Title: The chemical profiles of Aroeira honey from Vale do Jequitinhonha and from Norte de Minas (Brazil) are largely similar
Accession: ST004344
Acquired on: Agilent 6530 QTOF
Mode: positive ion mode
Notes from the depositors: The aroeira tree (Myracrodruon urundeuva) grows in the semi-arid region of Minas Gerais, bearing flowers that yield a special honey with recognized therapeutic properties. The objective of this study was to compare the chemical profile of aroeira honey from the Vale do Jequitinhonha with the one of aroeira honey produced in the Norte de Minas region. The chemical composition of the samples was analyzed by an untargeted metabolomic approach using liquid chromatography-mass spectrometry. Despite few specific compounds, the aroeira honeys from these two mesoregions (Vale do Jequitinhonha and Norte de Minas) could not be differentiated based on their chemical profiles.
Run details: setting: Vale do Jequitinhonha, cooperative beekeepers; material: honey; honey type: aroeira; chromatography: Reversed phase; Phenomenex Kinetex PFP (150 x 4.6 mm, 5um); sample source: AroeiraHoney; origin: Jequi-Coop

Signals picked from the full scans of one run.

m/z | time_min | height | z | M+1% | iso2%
209.047 | 11.58 | 1.0e4 | 1 | 15 | -
437.145 | 11.58 | 8.5e3 | 1 | 28 | -
243.031 | 11.58 | 7.4e3 | 1 | 18 | 18
302.144 | 11.60 | 7.5e3 | - | - | -
421.184 | 11.60 | 5.1e3 | - | - | -
107.084 | 11.60 | 4.5e3 | - | - | -
359.219 | 11.61 | 1.1e4 | 1 | 25 | -
301.213 | 11.61 | 5.1e3 | 1 | 18 | -
211.064 | 11.68 | 7.6e3 | 1 | 14 | -
109.100 | 11.68 | 6.2e3 | - | - | -
130.121 | 11.71 | 1.7e4 | 1 | 8 | -
293.128 | 11.77 | 1.3e4 | 1 | 19 | -
393.116 | 11.78 | 5.3e3 | - | - | -
216.049 | 11.79 | 8.5e3 | 1 | 24 | 18
234.061 | 11.79 | 4.8e3 | - | - | -
191.000 | 11.80 | 6.1e4 | 1 | 9 | -
135.043 | 11.80 | 4.8e4 | 1 | 10 | -
343.048 | 11.80 | 2.3e4 | 1 | 21 | -
109.064 | 11.80 | 1.4e4 | - | - | -
327.071 | 11.80 | 9.7e3 | 1 | 27 | -
153.053 | 11.80 | 7.6e3 | 1 | 18 | -
247.999 | 11.80 | 6.7e3 | 1 | 15 | -
250.037 | 11.80 | 5.4e3 | - | - | -
495.096 | 11.80 | 5.1e3 | - | - | -
267.119 | 11.83 | 2.2e4 | 1 | 16 | -
283.085 | 11.83 | 5.2e3 | 1 | 16 | -
191.105 | 11.84 | 4.5e3 | - | - | -
209.115 | 11.84 | 4.5e3 | - | - | -
137.058 | 11.86 | 8.6e3 | 1 | 12 | -
345.151 | 11.87 | 1.6e4 | 1 | 18 | -
121.050 | 11.90 | 6.8e3 | - | - | -
293.127 | 11.91 | 4.8e3 | - | - | -
122.096 | 11.94 | 3.4e4 | - | - | -
347.083 | 11.94 | 6.7e3 | - | - | -
375.198 | 11.95 | 7.9e3 | - | - | -
309.130 | 11.96 | 5.3e3 | - | - | -
333.104 | 11.98 | 7.5e4 | - | - | -
323.138 | 11.98 | 4.7e4 | 1 | 22 | -
277.133 | 11.98 | 8.4e3 | 1 | 23 | -
305.128 | 11.98 | 5.4e3 | 1 | 22 | -
178.085 | 11.99 | 9.8e3 | 1 | 14 | -
132.079 | 11.99 | 6.4e3 | - | - | -
335.104 | 12.00 | 4.8e3 | - | - | -
335.140 | 12.01 | 4.4e3 | - | - | -
334.106 | 12.02 | 1.8e4 | - | - | -
347.119 | 12.02 | 8.7e3 | - | - | -
135.043 | 12.02 | 8.6e3 | - | - | -
351.094 | 12.02 | 6.0e3 | - | - | -
377.111 | 12.03 | 7.9e3 | 1 | 26 | -
203.053 | 12.05 | 1.0e4 | - | - | -
141.958 | 12.06 | 1.9e4 | 1 | 9 | -
211.094 | 12.06 | 7.6e3 | - | - | -
185.116 | 12.08 | 4.3e3 | - | - | -
267.063 | 12.09 | 2.1e4 | 1 | 16 | 6
308.089 | 12.10 | 3.0e4 | 1 | 19 | -
355.129 | 12.11 | 6.2e3 | 1 | 24 | -
279.159 | 12.11 | 1.1e4 | - | - | -
110.009 | 12.11 | 1.1e4 | 1 | 16 | 18
128.951 | 12.14 | 9.0e3 | - | - | -
